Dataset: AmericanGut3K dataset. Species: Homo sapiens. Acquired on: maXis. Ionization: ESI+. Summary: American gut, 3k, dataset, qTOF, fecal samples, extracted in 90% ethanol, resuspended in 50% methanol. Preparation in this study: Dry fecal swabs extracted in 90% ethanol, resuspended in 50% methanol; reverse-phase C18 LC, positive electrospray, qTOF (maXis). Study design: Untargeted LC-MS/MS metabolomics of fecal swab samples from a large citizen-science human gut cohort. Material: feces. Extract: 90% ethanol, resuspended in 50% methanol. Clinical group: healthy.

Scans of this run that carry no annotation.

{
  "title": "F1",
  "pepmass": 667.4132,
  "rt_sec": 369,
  "mz": [667.413, 665.756, 133.083, 89.058, 177.109, 665.425, 166.091, 85.101, 247.203, 87.043, 291.226, 210.116, 407.202, 495.257, 355.223, 352.756, 209.120, 664.450, 121.064, 659.762, 408.213, 131.070, 117.088, 199.124, 289.188, 265.166, 221.134, 175.097],
  "intensity": [100, 97, 95, 93, 47, 42, 34, 27, 26, 22, 19, 19, 17, 17, 16, 15, 14, 14, 14, 14, 14, 14, 13, 13, 13, 12, 12, 12]
}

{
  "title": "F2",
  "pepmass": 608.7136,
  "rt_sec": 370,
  "mz": [133.084, 89.058, 177.111, 608.711, 606.720, 221.137, 607.057, 291.232, 87.042, 247.203, 601.046, 121.063, 155.097, 127.146, 166.091, 188.099, 210.113, 254.139, 144.076, 165.091, 407.202, 602.697, 355.232, 85.100, 333.212, 603.032, 451.228, 265.162],
  "intensity": [100, 74, 56, 55, 37, 30, 30, 28, 24, 23, 20, 18, 18, 16, 16, 16, 16, 15, 15, 15, 14, 14, 14, 13, 13, 13, 12, 12]
}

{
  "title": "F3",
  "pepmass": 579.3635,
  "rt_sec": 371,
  "mz": [133.084, 89.058, 177.111, 85.100, 579.358, 87.043, 221.139, 166.088, 291.233, 121.064, 247.206, 155.098, 127.146, 188.102, 571.692, 144.077, 165.091, 254.143, 495.255, 265.165, 577.374, 451.228, 147.079, 227.197, 577.706, 407.203, 276.158, 573.342],
  "intensity": [100, 86, 48, 32, 30, 28, 24, 22, 22, 21, 19, 19, 18, 16, 16, 16, 16, 15, 14, 14, 14, 13, 13, 13, 12, 11, 11, 11]
}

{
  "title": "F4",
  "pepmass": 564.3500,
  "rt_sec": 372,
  "mz": [133.084, 89.058, 177.110, 85.099, 564.344, 221.135, 121.063, 188.102, 247.205, 124.081, 451.231, 407.202, 227.201, 166.089, 291.231, 155.099, 146.092, 495.256, 87.043, 127.149, 210.113, 311.204, 102.066, 558.670, 559.007, 232.128, 144.076, 557.018],
  "intensity": [100, 73, 62, 45, 41, 40, 30, 25, 25, 24, 24, 23, 22, 22, 21, 19, 19, 18, 18, 18, 18, 17, 17, 17, 17, 17, 16, 16]
}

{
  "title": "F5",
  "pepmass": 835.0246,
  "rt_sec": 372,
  "mz": [227.199, 835.020, 133.084, 833.051, 832.549, 89.058, 228.204, 177.112, 247.205, 291.228, 87.042, 131.068, 221.138, 824.531, 451.225, 90.062, 817.552, 85.099, 117.088, 175.097, 824.031],
  "intensity": [100, 32, 20, 20, 20, 18, 16, 9, 8, 5, 5, 5, 3, 3, 2, 2, 2, 2, 2, 2, 2]
}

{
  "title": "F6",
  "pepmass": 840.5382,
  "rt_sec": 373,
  "mz": [840.539, 837.506, 838.006, 838.508, 836.584, 228.202, 227.200, 133.084, 839.006, 89.059, 639.367, 229.206, 291.231],
  "intensity": [100, 11, 8, 7, 5, 4, 4, 3, 3, 2, 2, 1, 1]
}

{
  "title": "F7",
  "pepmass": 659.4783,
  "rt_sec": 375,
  "mz": [227.200, 659.478, 641.448, 228.203, 133.085, 642.451, 89.059, 177.111],
  "intensity": [100, 27, 17, 16, 7, 6, 6, 3]
}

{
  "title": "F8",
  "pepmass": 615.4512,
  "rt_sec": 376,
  "mz": [227.199, 228.203, 615.451, 597.421, 133.085, 89.059, 598.425, 177.111],
  "intensity": [100, 15, 15, 13, 5, 5, 5, 3]
}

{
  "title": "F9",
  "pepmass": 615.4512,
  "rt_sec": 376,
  "mz": [227.199, 615.451, 597.422, 228.202, 598.424, 133.085, 89.059, 177.111],
  "intensity": [100, 21, 19, 16, 6, 6, 5, 3]
}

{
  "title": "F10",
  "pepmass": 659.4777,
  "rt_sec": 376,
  "mz": [227.199, 659.479, 228.203, 641.448, 133.085, 89.059, 642.449, 177.111],
  "intensity": [100, 19, 15, 10, 6, 6, 4, 3]
}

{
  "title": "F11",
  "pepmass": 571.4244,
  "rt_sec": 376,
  "mz": [227.200, 553.395, 228.203, 571.424, 554.397, 133.085, 89.059, 177.110],
  "intensity": [100, 16, 15, 11, 5, 4, 4, 2]
}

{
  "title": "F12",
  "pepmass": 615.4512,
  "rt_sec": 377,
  "mz": [227.199, 615.451, 597.421, 228.203, 598.425, 133.084, 89.059, 177.111],
  "intensity": [100, 21, 18, 16, 6, 6, 5, 3]
}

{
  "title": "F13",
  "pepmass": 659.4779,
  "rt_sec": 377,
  "mz": [227.199, 659.477, 228.203, 641.448, 133.084, 89.058, 642.451, 177.110],
  "intensity": [100, 19, 15, 11, 7, 6, 4, 3]
}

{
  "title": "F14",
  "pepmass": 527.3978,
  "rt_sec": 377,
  "mz": [227.199, 509.368, 228.203, 527.398, 510.372, 133.085, 89.059, 177.111],
  "intensity": [100, 17, 15, 6, 5, 5, 3, 2]
}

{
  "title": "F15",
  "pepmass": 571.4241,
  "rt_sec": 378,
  "mz": [227.199, 553.395, 571.424, 228.203, 554.398, 89.059, 133.085, 177.112],
  "intensity": [100, 22, 15, 15, 7, 5, 4, 3]
}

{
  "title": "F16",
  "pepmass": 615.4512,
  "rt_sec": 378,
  "mz": [227.199, 615.450, 228.203, 597.421, 133.084, 89.059, 598.424, 177.111],
  "intensity": [100, 16, 16, 13, 6, 5, 4, 3]
}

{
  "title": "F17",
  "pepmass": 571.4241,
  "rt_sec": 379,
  "mz": [227.200, 553.394, 228.203, 571.425, 554.397, 89.059, 133.085],
  "intensity": [100, 16, 15, 11, 5, 4, 4]
}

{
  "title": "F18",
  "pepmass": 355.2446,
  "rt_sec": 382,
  "mz": [355.244, 161.130, 261.182, 310.311, 147.117, 135.112, 149.133, 207.137, 339.272, 109.099, 127.079, 187.147, 275.198, 332.311, 353.219, 159.093, 98.102, 211.148, 155.123, 315.295],
  "intensity": [100, 2, 1, 1, 1, 1, 1, 1, 1, 1, 1, 1, 1, 1, 1, 1, 1, 1, 1, 1]
}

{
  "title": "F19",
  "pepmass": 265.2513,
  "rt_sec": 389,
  "mz": [265.249, 247.242, 109.101, 107.084, 248.244, 83.086, 97.099, 121.100, 137.131, 97.064, 99.081, 135.116, 123.117, 81.069, 95.081, 209.194, 125.134, 165.164, 177.161, 163.151, 136.117, 79.051, 111.078, 149.133, 99.115, 139.113, 131.005, 93.066],
  "intensity": [100, 29, 17, 13, 13, 12, 10, 10, 10, 9, 8, 8, 7, 7, 7, 7, 7, 5, 5, 5, 4, 4, 4, 4, 3, 3, 3, 3]
}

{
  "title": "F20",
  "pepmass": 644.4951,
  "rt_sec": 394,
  "mz": [644.486, 133.084, 641.345, 627.462, 89.059, 509.312, 177.117, 642.342, 109.100, 227.199, 560.323, 147.115, 641.451, 397.221, 580.290, 189.158, 125.096, 641.413, 145.106, 174.136, 247.199, 221.130, 179.115, 305.246, 243.200, 456.290, 642.415, 642.761],
  "intensity": [100, 60, 54, 35, 30, 25, 23, 21, 17, 17, 16, 16, 16, 15, 14, 14, 13, 13, 12, 12, 12, 12, 11, 11, 11, 11, 11, 11]
}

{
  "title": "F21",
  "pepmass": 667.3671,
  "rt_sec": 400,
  "mz": [667.367, 607.350, 665.390, 547.320, 325.272, 487.303, 367.262, 133.085, 307.262, 488.313, 145.100, 605.364, 427.283, 227.201, 664.430, 651.463, 89.057, 326.278, 609.383, 428.285, 608.349, 633.449, 287.141, 663.414, 221.140, 175.142, 210.122, 131.080],
  "intensity": [100, 22, 18, 17, 16, 7, 6, 6, 6, 5, 4, 4, 4, 4, 4, 4, 4, 4, 4, 4, 4, 3, 3, 3, 3, 3, 3, 3]
}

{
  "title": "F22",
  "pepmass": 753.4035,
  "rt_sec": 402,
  "mz": [753.405, 750.468, 751.422, 749.463, 693.385, 633.370, 573.338, 307.264, 694.393, 325.269, 691.384, 453.297, 177.111, 634.358, 751.813, 513.321, 227.197, 631.379, 133.086, 692.403, 89.058, 245.225, 175.150, 574.351, 309.188, 687.418, 454.297, 393.270],
  "intensity": [100, 40, 31, 30, 24, 16, 15, 13, 11, 11, 9, 8, 7, 7, 7, 6, 6, 5, 5, 4, 4, 4, 4, 3, 3, 3, 3, 3]
}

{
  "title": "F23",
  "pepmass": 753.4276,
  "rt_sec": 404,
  "mz": [751.420, 750.477, 749.467, 693.383, 751.471, 633.362, 573.335, 453.301, 513.317, 694.384, 751.527, 692.417, 451.318, 691.402, 161.127, 631.387, 173.134, 227.199, 135.115, 307.260, 89.059, 247.202, 751.825, 325.274, 750.406, 634.357, 119.084, 511.330],
  "intensity": [100, 75, 72, 68, 40, 36, 28, 26, 24, 19, 19, 15, 14, 14, 14, 13, 12, 12, 12, 11, 11, 10, 10, 10, 10, 9, 8, 8]
}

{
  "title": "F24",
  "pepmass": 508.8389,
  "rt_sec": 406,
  "mz": [255.230, 507.290, 256.232, 227.197, 133.084, 89.058, 500.323, 166.088, 500.822, 508.831, 221.135, 177.113, 228.202, 257.234, 211.202, 447.267, 142.020, 232.128, 188.101, 315.206, 395.234, 391.280, 327.199, 210.112, 449.277, 506.333, 81.071, 377.203],
  "intensity": [100, 28, 22, 16, 9, 9, 8, 6, 6, 6, 5, 5, 4, 4, 3, 3, 3, 3, 3, 3, 3, 3, 3, 3, 3, 3, 3, 2]
}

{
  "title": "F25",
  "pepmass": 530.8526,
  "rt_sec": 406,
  "mz": [255.231, 529.329, 89.059, 529.288, 133.087, 256.235, 530.852, 177.114, 522.856, 378.219, 254.978, 257.239, 144.076, 435.212, 522.337, 81.033, 527.814, 520.652, 293.240, 228.122, 276.150, 344.214, 124.084, 166.086, 175.132, 202.946, 309.192],
  "intensity": [100, 20, 14, 13, 12, 12, 11, 11, 7, 6, 5, 5, 4, 4, 4, 4, 4, 3, 3, 3, 3, 3, 3, 3, 3, 3, 3]
}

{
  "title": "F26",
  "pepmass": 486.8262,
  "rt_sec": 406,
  "mz": [255.231, 256.234, 485.299, 89.059, 133.083, 478.316, 177.111, 221.138, 134.090, 210.114, 411.308, 95.085, 305.242, 163.146, 377.214, 478.811, 85.100, 373.209],
  "intensity": [100, 21, 10, 9, 6, 5, 5, 4, 3, 3, 3, 3, 3, 2, 2, 2, 2, 2]
}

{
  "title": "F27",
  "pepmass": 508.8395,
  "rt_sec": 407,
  "mz": [255.231, 227.200, 256.234, 133.084, 89.061, 507.298, 500.832, 333.187, 447.279, 177.110, 500.317, 257.237, 254.147, 221.142, 392.756, 506.332, 508.837, 335.185, 80.058, 395.226, 119.078, 366.027, 211.210, 185.025, 289.187, 188.106, 465.348, 305.252],
  "intensity": [100, 28, 18, 17, 16, 16, 10, 6, 6, 5, 5, 5, 4, 4, 4, 4, 4, 4, 3, 3, 3, 3, 3, 3, 3, 3, 3, 3]
}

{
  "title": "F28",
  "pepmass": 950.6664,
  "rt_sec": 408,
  "mz": [255.231, 950.662, 256.234, 133.085, 89.058, 177.113, 895.468, 117.090, 299.252, 131.084, 134.089, 257.235],
  "intensity": [100, 41, 27, 18, 8, 3, 3, 3, 2, 2, 2, 2]
}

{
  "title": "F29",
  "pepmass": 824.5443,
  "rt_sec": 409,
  "mz": [824.545, 820.593, 255.229, 256.235, 821.591, 595.333],
  "intensity": [100, 4, 4, 4, 2, 2]
}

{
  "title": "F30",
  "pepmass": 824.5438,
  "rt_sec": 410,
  "mz": [824.544, 255.231, 256.235, 820.589, 595.326, 257.237, 821.596],
  "intensity": [100, 5, 4, 3, 2, 2, 1]
}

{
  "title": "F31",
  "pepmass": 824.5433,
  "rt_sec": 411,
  "mz": [824.544, 820.589, 256.234, 255.231, 595.330, 821.581, 257.236],
  "intensity": [100, 4, 4, 3, 2, 2, 2]
}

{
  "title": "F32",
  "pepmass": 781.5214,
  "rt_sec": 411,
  "mz": [779.515, 781.522],
  "intensity": [100, 11]
}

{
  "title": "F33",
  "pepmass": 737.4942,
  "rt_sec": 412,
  "mz": [735.488, 737.494],
  "intensity": [100, 10]
}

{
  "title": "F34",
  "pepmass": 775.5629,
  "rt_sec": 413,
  "mz": [255.231, 775.563, 256.235, 133.085, 89.059, 757.529, 177.112, 257.236],
  "intensity": [100, 23, 17, 7, 6, 6, 3, 2]
}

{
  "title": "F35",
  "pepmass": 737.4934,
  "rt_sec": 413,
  "mz": [735.488, 737.494],
  "intensity": [100, 11]
}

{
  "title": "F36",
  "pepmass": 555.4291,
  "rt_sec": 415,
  "mz": [255.231, 256.234, 537.401, 555.429, 538.402, 89.059, 133.084],
  "intensity": [100, 18, 17, 7, 5, 4, 3]
}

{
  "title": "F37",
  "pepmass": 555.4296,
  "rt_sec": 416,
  "mz": [255.231, 256.234, 537.400, 555.429, 538.404, 133.084],
  "intensity": [100, 17, 17, 7, 5, 3]
}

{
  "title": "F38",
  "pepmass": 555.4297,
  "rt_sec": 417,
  "mz": [255.231, 256.234, 537.399, 555.429, 538.403, 133.085, 89.059],
  "intensity": [100, 18, 18, 7, 6, 4, 3]
}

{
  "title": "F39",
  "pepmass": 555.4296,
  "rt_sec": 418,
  "mz": [255.231, 537.399, 256.234, 555.428, 538.402, 133.085, 89.059],
  "intensity": [100, 18, 17, 8, 6, 3, 2]
}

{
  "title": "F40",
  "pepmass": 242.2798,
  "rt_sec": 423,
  "mz": [242.283, 85.100, 227.137, 97.098],
  "intensity": [100, 1, 1, 1]
}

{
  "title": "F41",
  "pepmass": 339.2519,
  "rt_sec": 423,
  "mz": [339.250, 268.301, 86.087, 337.230, 336.248, 255.081, 76.039, 320.223, 157.083, 161.121, 82.064, 269.304, 224.009, 337.297],
  "intensity": [100, 13, 6, 6, 5, 5, 4, 4, 4, 4, 4, 3, 3, 3]
}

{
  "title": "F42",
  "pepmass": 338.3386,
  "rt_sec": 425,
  "mz": [268.304, 188.925, 111.079, 125.130, 245.099, 133.098, 80.945, 297.322, 336.299, 268.214, 247.128, 285.126],
  "intensity": [100, 70, 61, 59, 54, 52, 50, 46, 46, 39, 37, 37]
}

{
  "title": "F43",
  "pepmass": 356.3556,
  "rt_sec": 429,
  "mz": [338.340, 109.100, 339.344, 331.300, 332.302, 121.099, 123.113, 310.304, 340.345, 354.322, 184.153, 333.304, 205.182, 99.118, 159.128, 311.272, 75.024, 93.040, 206.072, 237.207, 108.089, 339.276, 81.068, 128.103, 235.209, 268.268, 107.088, 117.072],
  "intensity": [100, 15, 15, 14, 13, 13, 11, 11, 11, 10, 9, 7, 7, 7, 6, 6, 6, 6, 6, 6, 6, 6, 6, 6, 5, 5, 5, 5]
}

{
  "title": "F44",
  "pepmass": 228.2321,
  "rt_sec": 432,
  "mz": [228.230, 111.116, 84.082, 114.973, 210.227, 181.949, 209.183, 115.953],
  "intensity": [100, 11, 10, 10, 10, 8, 7, 6]
}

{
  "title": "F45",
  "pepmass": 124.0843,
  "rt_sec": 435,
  "mz": [124.086, 124.039, 123.049],
  "intensity": [100, 15, 5]
}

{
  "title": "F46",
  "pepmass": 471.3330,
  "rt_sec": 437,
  "mz": [469.301, 233.219, 291.260, 125.134, 468.311, 469.397, 256.266, 133.081, 293.283, 283.267, 304.139, 469.199, 227.194, 251.235, 271.241, 323.290, 405.294, 469.357, 374.273, 369.336],
  "intensity": [100, 74, 72, 70, 70, 70, 67, 59, 54, 50, 50, 50, 48, 48, 46, 46, 46, 46, 43, 41]
}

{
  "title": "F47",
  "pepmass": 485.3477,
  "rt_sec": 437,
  "mz": [485.342, 91.053, 483.376, 81.095, 483.290, 203.174, 146.098, 162.092, 191.052, 365.271, 121.100, 349.260, 351.299, 124.125, 425.336, 455.732, 149.132, 177.105, 260.181, 291.232, 482.423, 201.975, 189.917, 468.299, 141.067, 85.023, 221.219, 165.119],
  "intensity": [100, 19, 14, 13, 13, 13, 12, 12, 12, 12, 11, 11, 11, 9, 9, 9, 8, 8, 8, 8, 8, 8, 7, 7, 7, 7, 6, 6]
}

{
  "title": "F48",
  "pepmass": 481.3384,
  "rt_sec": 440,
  "mz": [283.262, 89.059, 284.267, 177.111, 479.334, 133.084, 269.243, 283.179, 120.040, 199.123, 285.268, 166.082, 221.137, 125.096, 435.321, 80.055, 437.248, 165.086, 155.011, 267.171, 308.294, 353.192, 85.099, 243.117, 386.201, 87.043, 135.100, 243.143],
  "intensity": [100, 41, 31, 28, 26, 18, 10, 6, 6, 6, 5, 5, 5, 4, 4, 4, 4, 4, 4, 4, 4, 4, 4, 4, 3, 3, 3, 3]
}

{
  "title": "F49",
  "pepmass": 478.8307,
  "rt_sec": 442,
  "mz": [283.261, 89.060, 284.265, 133.085, 285.270, 177.110, 269.247, 221.141, 95.084, 219.126, 270.270, 239.234, 477.308, 83.084, 240.247, 265.171, 222.139, 175.085, 470.833, 374.277, 435.366, 99.119, 149.097, 232.135, 421.346, 243.156, 466.676, 87.043],
  "intensity": [100, 17, 17, 13, 5, 4, 4, 3, 3, 3, 3, 3, 3, 3, 3, 3, 3, 2, 2, 2, 2, 2, 2, 2, 2, 2, 2, 2]
}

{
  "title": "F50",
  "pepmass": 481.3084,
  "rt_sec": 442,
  "mz": [481.306, 283.262, 89.059, 284.268, 133.084, 177.111, 479.335, 239.237, 285.271, 265.157, 131.068, 134.091, 146.090, 102.067],
  "intensity": [100, 80, 12, 12, 11, 8, 5, 4, 4, 2, 2, 2, 2, 2]
}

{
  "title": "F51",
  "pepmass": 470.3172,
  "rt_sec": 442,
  "mz": [283.263, 470.315, 284.265, 89.058, 239.237, 210.116, 85.101, 211.120, 467.381, 166.093, 307.724, 395.291, 146.092, 87.043, 285.265, 465.264, 193.200, 407.299, 447.674, 87.078, 151.086, 161.134, 137.132, 179.076, 227.204, 210.074, 468.371, 80.053],
  "intensity": [100, 15, 13, 10, 7, 7, 6, 6, 5, 5, 4, 4, 4, 4, 4, 4, 4, 4, 3, 3, 3, 3, 3, 3, 3, 3, 3, 3]
}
